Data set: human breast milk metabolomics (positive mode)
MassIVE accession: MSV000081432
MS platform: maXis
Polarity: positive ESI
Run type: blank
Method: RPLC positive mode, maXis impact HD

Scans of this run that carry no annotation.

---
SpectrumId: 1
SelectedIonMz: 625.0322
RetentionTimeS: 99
mzs: [623.0312, 622.0290, 558.0170, 541.0065, 540.0059, 477.9888, 475.9949, 457.9833, 455.9888, 413.9775, 393.9686, 391.9818, 351.9622, 331.9553, 289.9422, 287.9519]
intensities: [31, 100, 7, 5, 17, 7, 4, 2, 4, 4, 5, 2, 2, 3, 2, 2]

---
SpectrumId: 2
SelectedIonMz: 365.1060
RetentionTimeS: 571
mzs: [365.1072, 316.2092, 308.1524, 282.1464, 264.1842, 245.1542, 241.1433, 231.0553, 227.9505, 226.9558, 225.1441, 223.1086, 217.1102, 203.0536, 201.1671, 195.1399, 191.1096, 188.8546, 187.7853, 184.8911, 181.0504, 161.1418, 158.0730, 153.1263, 119.0843, 109.0988, 107.0879, 90.9831]
intensities: [100, 7, 7, 7, 8, 8, 8, 7, 7, 6, 8, 6, 8, 8, 8, 7, 6, 9, 6, 12, 8, 6, 8, 8, 8, 8, 7, 17]

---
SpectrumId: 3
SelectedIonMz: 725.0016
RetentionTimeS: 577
mzs: [704.9732, 533.3502, 533.3222, 528.3650, 452.7810, 399.2404, 365.1064, 359.2151, 346.0140, 341.1969, 319.2129, 316.2057, 313.1986, 284.8133, 261.1740, 234.1836, 229.1421, 203.1325, 200.1212, 188.9196, 175.1358, 158.0822, 157.1247, 117.0936, 107.9672, 101.0966, 88.0495, 87.0450]
intensities: [33, 24, 33, 29, 23, 30, 20, 29, 26, 32, 30, 19, 27, 33, 26, 22, 38, 77, 22, 22, 32, 22, 37, 20, 32, 30, 24, 100]

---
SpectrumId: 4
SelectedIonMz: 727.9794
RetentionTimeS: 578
mzs: [727.9818, 705.4836, 704.4780, 685.4667, 561.4365, 515.3441, 475.3205, 417.3504, 417.2382, 388.8497, 369.2427, 354.8966, 353.8040, 313.2047, 261.1673, 248.8496, 242.8436, 233.1852, 216.9271, 203.1306, 200.1217, 172.1012, 171.1065, 157.0268, 125.0457, 107.9713, 87.0657, 87.0449]
intensities: [100, 14, 17, 9, 9, 10, 9, 11, 10, 10, 11, 10, 11, 11, 9, 10, 11, 11, 12, 35, 11, 9, 13, 9, 11, 13, 13, 21]

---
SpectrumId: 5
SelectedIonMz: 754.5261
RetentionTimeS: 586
mzs: [754.5223, 734.0005, 733.4937, 707.4621, 649.4537, 573.0667, 548.4167, 547.7651, 445.1804, 402.7930, 365.1132, 350.8021, 284.8171, 255.1587, 233.9171, 233.1825, 226.9509, 216.9261, 203.1320, 200.1223, 159.9756, 145.0859, 133.0890, 118.1012, 90.9805, 87.0460, 83.0043, 71.0971]
intensities: [35, 45, 29, 33, 32, 31, 27, 29, 24, 26, 25, 38, 40, 29, 23, 34, 26, 33, 100, 29, 32, 51, 27, 26, 32, 62, 24, 24]

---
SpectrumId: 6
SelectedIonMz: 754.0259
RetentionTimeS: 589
mzs: [751.5192, 733.9805, 733.4744, 710.9958, 707.4590, 649.4291, 533.3219, 423.2687, 399.2414, 365.1058, 352.8127, 342.2057, 283.1862, 261.1740, 259.1715, 233.1838, 229.1442, 215.1725, 203.1315, 200.1258, 194.0888, 177.0154, 157.1243, 133.0916, 117.0924, 115.0757, 107.9681, 87.0473]
intensities: [34, 34, 29, 36, 29, 32, 38, 30, 30, 32, 35, 41, 30, 52, 36, 35, 30, 34, 67, 100, 32, 30, 50, 37, 32, 30, 32, 99]

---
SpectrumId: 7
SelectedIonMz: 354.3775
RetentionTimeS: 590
mzs: [354.3782, 337.3070, 312.2002, 311.1774, 285.2974, 284.2968, 274.1507, 272.1597, 255.1328, 239.9350, 230.1363, 220.9434, 215.2163, 187.1129, 187.0341, 172.1720, 162.9989, 161.0972, 160.0909, 158.1585, 153.0571, 149.0213, 148.9412, 142.0837, 138.1309, 90.9820, 88.0779, 87.0474]
intensities: [100, 12, 9, 10, 9, 69, 10, 9, 9, 9, 9, 12, 12, 9, 9, 9, 9, 8, 10, 10, 10, 12, 11, 12, 8, 13, 14, 10]

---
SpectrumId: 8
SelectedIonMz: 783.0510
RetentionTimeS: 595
mzs: [763.0267, 647.1881, 591.3820, 586.4188, 573.3766, 533.3350, 418.2676, 410.9920, 399.2475, 379.8730, 341.1978, 313.0436, 292.1779, 261.1714, 258.1708, 229.0895, 220.2171, 203.1325, 200.1212, 197.1144, 175.1320, 173.1254, 159.1416, 147.0791, 145.0899, 115.0767, 107.9695, 87.0446]
intensities: [26, 26, 28, 27, 23, 36, 31, 23, 39, 32, 33, 23, 23, 51, 25, 23, 24, 59, 39, 29, 25, 24, 27, 27, 41, 45, 26, 100]

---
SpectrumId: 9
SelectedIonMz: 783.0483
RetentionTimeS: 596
mzs: [765.5021, 649.4235, 418.2497, 417.2595, 400.2473, 366.1336, 359.2128, 341.2004, 335.6955, 328.0583, 282.8204, 262.1854, 261.1765, 243.9478, 233.1824, 203.1305, 201.1305, 200.1261, 195.1511, 184.8929, 175.1364, 158.0977, 157.1294, 117.0941, 107.0894, 99.0812, 88.0522, 87.0450]
intensities: [33, 41, 33, 30, 38, 41, 39, 40, 29, 29, 37, 30, 44, 38, 52, 100, 29, 84, 39, 51, 53, 34, 30, 60, 30, 37, 38, 55]

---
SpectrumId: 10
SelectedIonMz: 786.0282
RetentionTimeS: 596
mzs: [786.0256, 763.5429, 763.0505, 707.4626, 689.4592, 610.7007, 603.4211, 533.3379, 475.3627, 475.2911, 417.2480, 399.2399, 359.2235, 319.2191, 317.2184, 284.8160, 279.1931, 261.1738, 229.1491, 226.9572, 203.1293, 190.9749, 184.0775, 145.0846, 124.0899, 100.0622, 99.0834, 87.0465]
intensities: [100, 15, 12, 15, 12, 12, 14, 18, 16, 18, 15, 24, 12, 16, 12, 15, 13, 20, 13, 16, 36, 16, 22, 12, 14, 13, 15, 25]

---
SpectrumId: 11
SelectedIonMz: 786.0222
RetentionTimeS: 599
mzs: [786.0284, 766.5055, 763.5165, 591.3739, 533.3431, 477.4095, 415.2329, 359.2141, 356.1501, 351.9456, 348.8093, 341.2018, 328.2388, 320.0682, 319.2239, 311.0113, 226.9515, 221.0059, 218.0959, 205.1432, 204.1308, 203.1308, 184.0785, 180.8741, 157.1197, 145.0876, 117.0932, 99.0777]
intensities: [100, 12, 12, 15, 12, 11, 11, 19, 11, 12, 11, 19, 12, 14, 11, 11, 26, 11, 12, 13, 18, 19, 18, 11, 14, 12, 15, 15]

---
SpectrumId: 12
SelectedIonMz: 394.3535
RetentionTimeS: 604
mzs: [394.3539, 356.0602, 342.7694, 329.2167, 324.2695, 323.2649, 322.2574, 308.2542, 282.2290, 252.1745, 251.1686, 226.9544, 208.1085, 203.0267, 194.0809, 191.0741, 184.8985, 158.9677, 158.0828, 135.1063, 134.0992, 133.0896, 108.0813, 107.9677, 98.0976, 90.9786, 70.8928, 63.0501]
intensities: [100, 1, 1, 1, 1, 4, 6, 1, 1, 1, 1, 1, 1, 1, 1, 1, 1, 2, 1, 2, 19, 1, 1, 1, 1, 1, 1, 1]

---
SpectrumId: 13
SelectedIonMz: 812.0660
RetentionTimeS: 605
mzs: [794.1824, 792.0518, 791.5293, 727.4697, 650.4391, 591.3707, 533.3399, 457.2841, 417.2512, 412.2069, 390.2574, 341.2034, 316.2142, 314.2026, 287.6939, 261.1740, 233.1773, 226.9581, 216.9251, 203.1315, 200.1283, 184.0776, 176.0439, 175.1379, 145.0893, 117.0930, 88.0483, 87.0463]
intensities: [16, 21, 15, 20, 16, 15, 15, 25, 17, 15, 15, 22, 16, 15, 17, 24, 18, 20, 27, 100, 35, 17, 15, 16, 28, 26, 22, 52]

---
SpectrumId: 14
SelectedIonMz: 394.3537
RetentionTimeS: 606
mzs: [394.3527, 392.0152, 386.2900, 379.4095, 359.9722, 334.8011, 332.3468, 329.2015, 323.2586, 322.2547, 289.1796, 278.8983, 265.7548, 226.9543, 201.0493, 199.9656, 175.0774, 175.0459, 162.9944, 158.9671, 158.0850, 137.1332, 137.1006, 137.0634, 134.0990, 123.1200, 90.9785, 47.9362]
intensities: [100, 5, 5, 5, 5, 5, 5, 5, 5, 5, 5, 5, 5, 7, 5, 6, 5, 6, 5, 5, 6, 5, 6, 5, 22, 5, 12, 6]

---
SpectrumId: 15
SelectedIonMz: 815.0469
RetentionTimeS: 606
mzs: [815.0499, 792.0487, 791.5336, 765.5010, 592.3773, 591.3792, 561.3644, 548.6735, 475.2957, 474.2899, 444.2839, 418.2507, 417.2483, 399.2507, 359.2084, 341.2056, 307.1953, 287.1887, 273.2144, 262.1796, 261.1750, 250.1353, 203.1349, 175.9649, 172.1033, 158.9677, 107.9701, 87.0457]
intensities: [100, 10, 12, 8, 9, 9, 8, 8, 13, 10, 8, 8, 9, 10, 12, 20, 8, 8, 8, 10, 10, 8, 12, 11, 10, 12, 9, 25]

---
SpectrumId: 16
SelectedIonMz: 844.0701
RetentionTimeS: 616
mzs: [844.0732, 837.0608, 820.5700, 707.4747, 631.4105, 573.3831, 488.1823, 369.8024, 343.9679, 341.2028, 319.2219, 313.2074, 287.1962, 255.1641, 233.1768, 229.1469, 226.9579, 217.0939, 204.1375, 203.1336, 200.1314, 197.1203, 190.0650, 173.1291, 161.0238, 145.0874, 88.0505, 87.0465]
intensities: [100, 6, 7, 9, 5, 6, 6, 8, 6, 9, 9, 7, 6, 7, 6, 7, 12, 6, 6, 11, 7, 9, 7, 5, 6, 6, 7, 32]

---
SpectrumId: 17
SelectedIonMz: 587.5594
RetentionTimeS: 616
mzs: [587.5598, 585.4827, 585.4365, 583.3890, 543.4432, 543.1156, 531.4858, 528.3010, 441.2317, 437.2032, 381.2080, 360.1920, 343.2825, 327.2505, 324.9244, 315.1524, 314.8454, 286.8459, 284.9619, 242.8581, 216.9280, 200.8666, 191.0419, 190.9705, 172.1157, 170.2068, 166.9959, 148.9902]
intensities: [100, 5, 5, 4, 4, 4, 4, 4, 4, 4, 4, 4, 4, 4, 4, 4, 4, 6, 7, 5, 8, 4, 6, 5, 4, 4, 4, 5]

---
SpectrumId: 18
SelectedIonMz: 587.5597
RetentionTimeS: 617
mzs: [587.5615, 584.7577, 584.3780, 573.0020, 553.7101, 506.3555, 484.3945, 452.2518, 365.1153, 357.1536, 331.2358, 315.2015, 313.2107, 284.9702, 277.1389, 268.9699, 258.9937, 244.1732, 226.9535, 206.9436, 172.1026, 160.1144, 159.0798, 158.0835, 148.9855, 107.9742, 84.0200, 71.0973]
intensities: [100, 4, 4, 5, 5, 5, 8, 4, 4, 5, 5, 5, 5, 5, 5, 5, 5, 6, 7, 4, 5, 5, 6, 6, 6, 7, 5, 4]

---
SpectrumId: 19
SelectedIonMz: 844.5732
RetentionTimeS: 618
mzs: [844.5694, 842.4173, 823.5562, 820.5749, 766.5325, 756.3459, 647.4283, 591.3635, 544.2786, 533.3375, 507.1296, 475.2939, 418.2557, 400.8220, 365.1190, 360.2349, 341.2045, 284.9635, 254.1001, 226.9558, 203.1362, 200.1264, 169.9863, 158.9660, 148.9881, 117.0949, 88.0504, 87.0468]
intensities: [100, 11, 13, 19, 11, 11, 11, 10, 10, 21, 11, 14, 15, 12, 22, 14, 17, 10, 10, 20, 21, 23, 12, 11, 10, 12, 12, 43]

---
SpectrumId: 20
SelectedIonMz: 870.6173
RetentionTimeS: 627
mzs: [865.8198, 849.6198, 823.5596, 708.4803, 707.4644, 534.3366, 533.3405, 515.3336, 473.3081, 448.8354, 417.2523, 316.2084, 287.6956, 261.1741, 233.1798, 229.1443, 226.9590, 204.1363, 203.1304, 200.1285, 176.1372, 175.1355, 158.9704, 157.1317, 145.0916, 115.0773, 88.0619, 87.0468]
intensities: [31, 29, 32, 26, 34, 40, 30, 39, 25, 27, 47, 25, 26, 78, 34, 51, 62, 54, 100, 70, 25, 26, 25, 33, 64, 37, 32, 64]

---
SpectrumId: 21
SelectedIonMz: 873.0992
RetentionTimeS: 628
mzs: [873.0952, 871.3966, 531.3254, 429.2935, 423.8578, 417.2544, 399.2888, 380.8419, 342.2274, 319.2143, 313.2096, 313.0712, 261.1940, 258.1645, 235.1882, 233.1789, 229.1510, 228.9893, 226.9584, 222.1141, 204.1337, 200.1279, 177.1255, 175.1337, 117.0953, 115.0799, 99.0812, 87.0459]
intensities: [100, 14, 24, 20, 14, 23, 13, 17, 13, 15, 14, 14, 15, 15, 16, 15, 15, 17, 24, 17, 30, 25, 16, 21, 15, 13, 14, 33]

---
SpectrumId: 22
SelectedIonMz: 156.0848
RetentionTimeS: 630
mzs: [156.0856, 154.0733, 147.0634, 143.0731, 130.0654, 129.0724, 128.0665, 126.0494, 104.0517, 80.0470, 78.0340, 69.9025, 59.0651]
intensities: [100, 5, 9, 8, 7, 8, 14, 8, 9, 10, 11, 6, 9]

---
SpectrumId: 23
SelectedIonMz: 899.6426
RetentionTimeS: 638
mzs: [878.6199, 443.2777, 417.2579, 399.2528, 396.2761, 359.2124, 300.9580, 284.9700, 261.1738, 259.1326, 255.1989, 229.1485, 226.9574, 217.2061, 203.1349, 200.1267, 197.1225, 185.0837, 175.1365, 146.0977, 145.0884, 117.0933, 116.0845, 101.0999, 100.0910, 99.0813, 88.0495, 87.0464]
intensities: [33, 32, 30, 34, 30, 51, 29, 47, 60, 29, 33, 60, 57, 32, 84, 100, 30, 29, 41, 45, 29, 52, 34, 61, 36, 48, 39, 73]

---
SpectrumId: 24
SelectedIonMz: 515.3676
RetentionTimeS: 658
mzs: [515.3629, 513.4408, 513.4005, 473.3696, 470.3211, 420.1054, 375.2110, 365.1167, 315.1959, 298.1643, 289.0598, 287.1602, 280.9356, 272.9829, 245.1293, 242.8931, 226.9583, 213.0212, 184.9860, 174.9970, 174.0176, 161.0775, 159.0053, 149.9926, 137.1015, 118.8702, 107.9737, 106.9773]
intensities: [100, 14, 14, 12, 13, 16, 16, 14, 32, 12, 14, 16, 14, 14, 15, 14, 27, 14, 14, 14, 12, 14, 17, 12, 27, 14, 15, 17]

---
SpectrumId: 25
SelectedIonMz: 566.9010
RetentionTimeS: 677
mzs: [497.1238, 455.1973, 454.9514, 449.1022, 408.0200, 373.2481, 364.0068, 339.1680, 310.3484, 294.9447, 294.1725, 282.2897, 277.1505, 275.1421, 267.0591, 259.1297, 230.9946, 228.9688, 227.9622, 226.9588, 225.1139, 221.0228, 213.0197, 203.1109, 161.0171, 158.9673, 156.9891, 90.9800]
intensities: [13, 13, 11, 11, 11, 11, 11, 12, 10, 11, 10, 12, 12, 12, 11, 11, 12, 11, 11, 100, 11, 11, 13, 12, 11, 59, 15, 22]

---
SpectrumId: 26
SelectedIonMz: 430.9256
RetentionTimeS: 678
mzs: [429.3253, 429.2942, 429.2540, 423.1918, 375.1268, 371.2292, 366.1185, 365.1145, 305.2046, 295.1723, 295.1245, 240.0917, 227.0254, 226.9596, 221.0050, 206.9992, 199.1360, 186.0832, 177.0201, 173.0620, 161.0244, 158.9691, 148.9987, 138.9748, 135.0034, 119.0872, 90.9795, 89.9262]
intensities: [15, 24, 19, 13, 14, 12, 16, 60, 15, 12, 24, 12, 13, 46, 13, 15, 15, 13, 22, 12, 21, 100, 12, 13, 15, 13, 49, 18]

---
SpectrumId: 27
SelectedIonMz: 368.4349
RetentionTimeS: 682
mzs: [368.4323, 366.3125, 366.1147, 353.3268, 327.2326, 324.3376, 323.2013, 322.1872, 303.1661, 302.2219, 301.0619, 217.0951, 215.1284, 213.0256, 204.9850, 203.1817, 186.1130, 184.8967, 182.9053, 175.0420, 168.1290, 163.0011, 147.0036, 136.0099, 135.0103, 122.0777, 109.0413, 90.9827]
intensities: [100, 10, 10, 9, 9, 24, 9, 9, 11, 9, 9, 12, 9, 11, 9, 13, 9, 10, 10, 10, 10, 24, 10, 9, 10, 9, 10, 12]

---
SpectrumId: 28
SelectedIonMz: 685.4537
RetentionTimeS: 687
mzs: [685.4533, 610.4279, 609.4210, 553.3550, 497.8196, 496.2820, 483.1773, 475.3035, 442.0693, 413.2725, 409.1167, 345.2086, 312.9978, 298.9786, 284.9693, 279.1162, 243.0328, 240.0844, 226.9610, 217.0547, 210.8839, 200.9859, 184.9865, 184.8892, 163.0845, 163.0007, 101.0640, 90.9821]
intensities: [100, 1, 2, 3, 1, 1, 1, 1, 1, 1, 1, 1, 1, 1, 1, 1, 1, 1, 2, 1, 1, 1, 1, 1, 1, 1, 1, 1]

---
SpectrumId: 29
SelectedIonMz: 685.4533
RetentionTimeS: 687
mzs: [685.4536, 683.8427, 683.4561, 665.4760, 662.4758, 632.9879, 620.3583, 610.4230, 609.4355, 609.4012, 553.3414, 552.3452, 523.0486, 522.3624, 497.2805, 491.0437, 383.0764, 351.4048, 298.0135, 286.9955, 269.0823, 252.8850, 243.9473, 226.9577, 176.0533, 158.9694, 111.1185, 87.0465]
intensities: [100, 1, 1, 2, 1, 1, 1, 1, 1, 1, 1, 1, 1, 1, 1, 1, 1, 1, 1, 1, 1, 1, 1, 2, 1, 1, 1, 1]

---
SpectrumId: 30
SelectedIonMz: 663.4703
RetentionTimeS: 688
mzs: [661.4719, 608.4125, 607.4041, 597.5396, 552.3446, 551.3403, 496.2790, 495.2775, 481.8194, 439.2117, 411.3512, 389.2561, 383.1489, 371.8344, 294.9492, 287.1740, 287.1302, 254.1015, 243.9471, 226.9847, 226.9604, 191.1060, 163.0044, 158.9667, 148.9951, 136.0678, 132.9876, 101.0580]
intensities: [19, 49, 65, 18, 26, 55, 35, 100, 19, 21, 20, 17, 29, 17, 16, 19, 16, 17, 29, 18, 29, 33, 35, 34, 26, 17, 28, 16]

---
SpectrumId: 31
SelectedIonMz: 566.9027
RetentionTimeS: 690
mzs: [565.3353, 564.6243, 564.3221, 499.3476, 498.4196, 481.3580, 438.2021, 418.3890, 362.8326, 319.1655, 315.2075, 298.1171, 294.9553, 282.3141, 282.2861, 277.1906, 250.9558, 226.9561, 191.0404, 163.0024, 159.9748, 158.9678, 157.1388, 148.9891, 135.0078, 120.9888, 111.1229, 107.9730]
intensities: [13, 12, 14, 11, 11, 11, 12, 14, 12, 12, 14, 12, 15, 13, 12, 11, 12, 100, 12, 14, 12, 57, 12, 13, 14, 16, 13, 17]

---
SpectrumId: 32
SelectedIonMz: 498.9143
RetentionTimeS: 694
mzs: [497.2270, 495.8316, 428.9826, 419.2111, 373.2422, 365.1143, 344.8006, 329.1833, 298.8867, 297.1126, 296.1061, 254.1034, 245.0046, 226.9578, 213.0161, 209.0755, 205.0481, 187.0747, 177.1633, 177.0195, 172.1021, 163.0053, 161.0222, 158.9703, 138.9939, 135.1215, 90.9793, 76.0818]
intensities: [12, 12, 11, 12, 15, 35, 11, 11, 11, 13, 12, 12, 12, 44, 12, 10, 11, 13, 12, 11, 38, 11, 23, 100, 13, 15, 48, 11]

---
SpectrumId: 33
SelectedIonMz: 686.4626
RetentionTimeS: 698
mzs: [686.4607, 684.4591, 670.7963, 651.4458, 650.4264, 634.9205, 619.5126, 568.8782, 533.3497, 481.8189, 481.3306, 475.3243, 472.3633, 451.7772, 446.0031, 418.2544, 417.2558, 395.2605, 394.7548, 371.2495, 343.2314, 329.1790, 243.9462, 229.1464, 226.9557, 203.1308, 200.1332, 87.0490]
intensities: [100, 22, 26, 22, 24, 29, 20, 22, 28, 35, 23, 22, 29, 21, 21, 37, 32, 22, 23, 20, 42, 22, 35, 23, 32, 21, 21, 48]

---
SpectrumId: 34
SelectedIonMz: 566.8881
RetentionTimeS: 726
mzs: [564.3921, 545.3685, 537.2934, 531.4301, 530.3354, 454.4022, 453.3688, 375.0832, 365.1014, 345.2198, 329.2034, 310.3062, 308.1562, 304.0247, 285.2974, 277.0711, 230.9830, 229.0100, 226.9542, 176.9735, 175.0352, 163.0375, 162.9992, 158.9967, 158.9641, 155.1056, 148.9863, 90.9791]
intensities: [16, 14, 15, 11, 15, 12, 12, 12, 12, 13, 12, 12, 11, 11, 11, 14, 11, 13, 100, 12, 11, 14, 27, 13, 86, 11, 11, 12]

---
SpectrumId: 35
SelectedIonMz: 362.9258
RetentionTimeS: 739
mzs: [361.1559, 318.3044, 318.2051, 317.1754, 307.1927, 299.1217, 296.1302, 295.0889, 294.9421, 291.0903, 269.0749, 268.2929, 264.1770, 241.1210, 227.9499, 226.9519, 225.0659, 210.0879, 178.1330, 173.1016, 161.0177, 158.9632, 158.8708, 152.9710, 123.0779, 110.1140, 110.0974, 90.9762]
intensities: [21, 11, 12, 14, 11, 11, 15, 16, 12, 10, 11, 11, 10, 13, 11, 49, 12, 12, 12, 15, 12, 100, 12, 10, 15, 12, 11, 47]

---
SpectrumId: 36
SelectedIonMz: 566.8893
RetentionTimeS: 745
mzs: [564.3748, 426.3113, 392.1858, 383.0555, 376.0113, 365.1035, 363.1033, 362.1948, 361.1628, 328.9868, 294.9669, 282.2807, 261.0724, 243.9513, 229.0063, 227.0242, 226.9518, 223.1205, 215.1260, 177.0157, 162.9961, 161.0185, 159.0417, 158.9662, 148.9854, 129.9870, 120.9069, 90.9760]
intensities: [14, 12, 10, 11, 10, 19, 12, 11, 10, 13, 12, 11, 14, 12, 12, 12, 100, 14, 11, 10, 16, 10, 16, 70, 11, 12, 11, 24]

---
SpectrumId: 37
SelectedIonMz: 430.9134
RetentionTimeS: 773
mzs: [429.2571, 371.2415, 367.2549, 365.1076, 364.3958, 360.2224, 326.1982, 231.0249, 229.9566, 229.0788, 229.0020, 226.9496, 210.0941, 207.0253, 203.0518, 194.0750, 191.0325, 189.0184, 180.0113, 177.0155, 168.0113, 162.9951, 161.0162, 158.9635, 125.8502, 90.9764, 87.0425, 72.9873]
intensities: [9, 9, 8, 57, 8, 11, 8, 10, 9, 18, 9, 36, 10, 9, 12, 8, 9, 8, 14, 13, 10, 11, 11, 100, 10, 37, 13, 8]

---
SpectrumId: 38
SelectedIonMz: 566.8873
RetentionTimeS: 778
mzs: [564.6046, 523.4131, 409.2233, 362.3233, 343.2317, 339.1998, 303.0000, 301.3269, 301.2165, 300.0549, 291.1284, 284.2948, 281.3022, 267.0444, 259.0336, 247.0314, 229.0023, 226.9513, 226.7785, 212.0291, 205.0500, 203.9935, 162.9951, 161.1392, 158.9653, 123.0407, 107.9660, 90.9790]
intensities: [9, 9, 8, 12, 8, 8, 8, 8, 11, 9, 9, 9, 9, 13, 11, 9, 10, 100, 10, 10, 9, 8, 21, 9, 59, 16, 8, 20]

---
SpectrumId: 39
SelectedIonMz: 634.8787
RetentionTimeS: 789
mzs: [631.4138, 503.3857, 373.1420, 365.1979, 365.1088, 361.0803, 345.2386, 329.2053, 311.2876, 303.0449, 298.9760, 281.0004, 274.9776, 274.1442, 267.9785, 267.0452, 243.9486, 228.9605, 226.9532, 214.0112, 175.0327, 168.0376, 158.9645, 132.9915, 129.9895, 121.0602, 118.9696, 90.9761]
intensities: [24, 15, 13, 14, 27, 14, 14, 13, 12, 14, 16, 14, 13, 13, 14, 30, 14, 22, 100, 14, 13, 14, 64, 15, 15, 14, 13, 43]

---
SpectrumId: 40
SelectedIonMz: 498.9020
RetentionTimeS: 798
mzs: [497.3554, 429.2878, 413.1172, 366.1206, 365.1049, 362.2668, 361.2271, 319.1075, 296.9915, 269.1247, 260.2092, 235.0245, 226.9529, 212.8695, 207.0199, 188.1397, 181.0826, 172.0972, 167.0004, 163.0004, 161.0224, 159.0048, 158.9646, 123.0452, 115.0816, 107.9702, 90.9767, 88.0507]
intensities: [21, 13, 9, 23, 43, 10, 10, 10, 9, 16, 9, 12, 71, 9, 9, 10, 9, 14, 9, 13, 14, 10, 100, 14, 11, 12, 69, 10]

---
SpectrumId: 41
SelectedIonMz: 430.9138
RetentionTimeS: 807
mzs: [429.3828, 429.2866, 428.3289, 371.2200, 366.1149, 365.1054, 363.2852, 348.1842, 344.1161, 335.1520, 329.1960, 297.1046, 267.0450, 227.0374, 226.9535, 213.0101, 192.9552, 172.2063, 172.1072, 162.9987, 161.0166, 158.9633, 150.0938, 136.0066, 125.0666, 115.0731, 108.9888, 90.9767]
intensities: [13, 42, 13, 15, 17, 45, 19, 12, 13, 13, 13, 12, 16, 13, 95, 16, 15, 13, 17, 19, 39, 100, 14, 12, 17, 14, 12, 33]

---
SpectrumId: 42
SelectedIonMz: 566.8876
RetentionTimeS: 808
mzs: [564.3047, 533.3218, 519.3188, 311.2976, 307.0157, 284.9546, 284.2964, 282.9782, 282.2731, 245.1105, 227.9474, 226.9514, 213.0182, 197.0801, 195.0066, 184.8873, 180.9674, 163.0015, 161.0559, 161.0211, 159.9705, 158.9646, 156.9851, 146.9989, 132.9819, 123.9397, 107.9659, 90.9761]
intensities: [9, 9, 9, 14, 10, 9, 15, 9, 14, 11, 12, 100, 13, 9, 9, 13, 8, 15, 9, 22, 9, 77, 10, 8, 9, 10, 9, 32]

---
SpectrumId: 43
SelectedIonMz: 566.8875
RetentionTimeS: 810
mzs: [564.6467, 459.2831, 433.3332, 365.1067, 343.2111, 312.2940, 311.1869, 310.3070, 275.1284, 267.0494, 265.0409, 253.0062, 237.0735, 237.0490, 227.9533, 226.9519, 213.0074, 211.0200, 187.0096, 184.9764, 177.0684, 162.0220, 161.0199, 159.0190, 158.9642, 148.9853, 90.9761, 78.0902]
intensities: [14, 8, 9, 8, 10, 8, 11, 11, 19, 11, 11, 9, 10, 9, 9, 100, 8, 8, 8, 8, 8, 9, 14, 9, 41, 13, 24, 9]

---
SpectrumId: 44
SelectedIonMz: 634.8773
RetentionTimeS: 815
mzs: [633.1682, 373.2357, 366.9573, 365.1329, 365.0456, 364.9810, 362.9310, 346.2288, 339.0099, 331.1793, 310.0750, 305.1071, 295.0662, 295.0150, 245.0743, 243.0209, 236.0008, 227.9550, 227.0244, 226.9509, 205.0285, 178.8932, 158.9655, 143.0385, 135.0024, 110.0165, 90.9797, 88.0488]
intensities: [14, 12, 14, 12, 11, 11, 29, 11, 11, 11, 11, 11, 13, 13, 11, 11, 11, 19, 12, 100, 13, 12, 57, 11, 12, 14, 13, 12]

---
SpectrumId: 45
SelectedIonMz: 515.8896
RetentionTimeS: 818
mzs: [470.3180, 451.2540, 366.1203, 366.0328, 323.0892, 315.1860, 311.0551, 310.1337, 291.2196, 273.1798, 259.1421, 245.1267, 243.9415, 226.9506, 217.0074, 213.0131, 184.8817, 177.0216, 176.9757, 175.0329, 162.9977, 159.9653, 158.9895, 158.9637, 156.9924, 128.0833, 107.9663, 90.9753]
intensities: [13, 11, 11, 10, 10, 16, 11, 15, 11, 12, 11, 10, 20, 37, 12, 25, 10, 12, 10, 11, 10, 10, 12, 100, 10, 10, 19, 12]

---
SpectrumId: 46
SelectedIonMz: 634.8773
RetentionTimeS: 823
mzs: [631.4883, 615.0079, 614.5792, 573.4435, 501.5002, 419.2324, 410.2335, 405.2002, 379.1633, 365.1999, 343.2204, 315.9691, 315.1005, 297.9880, 297.0395, 281.1324, 263.9776, 226.9529, 191.0327, 189.0187, 176.9761, 175.9536, 170.1362, 158.9666, 148.9828, 111.8883, 107.9722, 90.9754]
intensities: [10, 11, 12, 12, 12, 10, 10, 10, 10, 10, 14, 11, 10, 10, 15, 12, 11, 100, 13, 10, 10, 12, 10, 29, 19, 10, 10, 11]

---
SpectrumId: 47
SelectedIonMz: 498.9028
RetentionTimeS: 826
mzs: [424.2090, 415.7804, 401.3843, 365.1047, 361.1670, 297.0999, 294.1792, 292.9633, 268.0305, 254.0990, 252.8772, 227.9509, 226.9522, 220.1437, 213.1105, 213.0084, 207.0001, 199.0275, 196.9773, 184.9823, 172.0983, 163.0004, 161.0204, 158.9645, 156.9904, 156.9481, 93.1265, 90.9762]
intensities: [11, 11, 11, 13, 10, 9, 10, 10, 9, 9, 9, 10, 88, 9, 10, 19, 9, 9, 9, 13, 11, 19, 11, 100, 12, 9, 11, 36]

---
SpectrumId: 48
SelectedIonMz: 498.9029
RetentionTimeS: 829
mzs: [429.2867, 413.1100, 412.3911, 407.0558, 383.2664, 366.1123, 365.2892, 365.1905, 365.1061, 364.0176, 309.1625, 269.1775, 265.0742, 262.1437, 227.0326, 226.9548, 213.0127, 207.1319, 201.0407, 191.0661, 184.8878, 177.0134, 162.9969, 161.0190, 158.9660, 123.0852, 107.9683, 90.9776]
intensities: [7, 6, 6, 7, 6, 32, 6, 6, 100, 6, 7, 6, 6, 6, 10, 22, 10, 6, 6, 7, 11, 10, 6, 9, 40, 6, 7, 22]

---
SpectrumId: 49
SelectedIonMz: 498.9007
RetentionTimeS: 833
mzs: [423.1560, 419.3821, 366.1082, 365.1052, 364.9863, 345.7730, 341.0910, 339.7156, 335.0167, 305.0876, 300.2404, 269.1633, 267.0467, 259.2828, 230.9793, 226.9550, 223.9284, 189.1522, 186.1106, 185.0411, 177.0155, 172.1010, 163.8503, 158.9648, 110.0349, 90.9777, 87.0445, 60.0871]
intensities: [4, 4, 13, 100, 4, 10, 5, 4, 4, 7, 6, 4, 4, 4, 6, 19, 5, 5, 8, 6, 4, 7, 5, 18, 4, 17, 5, 5]

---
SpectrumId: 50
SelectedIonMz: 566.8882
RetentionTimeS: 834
mzs: [565.3344, 501.3655, 435.0269, 403.0813, 403.0222, 365.1026, 357.0113, 335.0336, 327.2111, 327.0098, 311.2956, 296.9884, 295.0132, 284.2940, 267.0876, 267.0458, 244.9982, 227.9441, 226.9523, 213.0125, 206.9880, 177.0121, 171.0003, 162.9933, 161.0190, 158.9631, 141.0999, 90.9763]
intensities: [12, 14, 14, 14, 32, 100, 16, 15, 13, 13, 20, 13, 13, 15, 12, 70, 12, 12, 83, 13, 27, 81, 13, 16, 21, 72, 12, 24]

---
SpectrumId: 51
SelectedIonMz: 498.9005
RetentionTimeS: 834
mzs: [383.2843, 367.1165, 366.1151, 365.1045, 365.0304, 359.3246, 331.3158, 316.1910, 309.1822, 297.9852, 295.2600, 293.8374, 261.1651, 226.9514, 226.1171, 217.9453, 217.2182, 213.0141, 190.0911, 186.1108, 181.1304, 162.9983, 158.9642, 151.0399, 148.9811, 107.9687, 90.9976, 90.9766]
intensities: [6, 9, 10, 100, 5, 5, 5, 6, 5, 5, 5, 5, 5, 29, 5, 5, 6, 9, 6, 5, 5, 10, 46, 6, 7, 5, 5, 23]
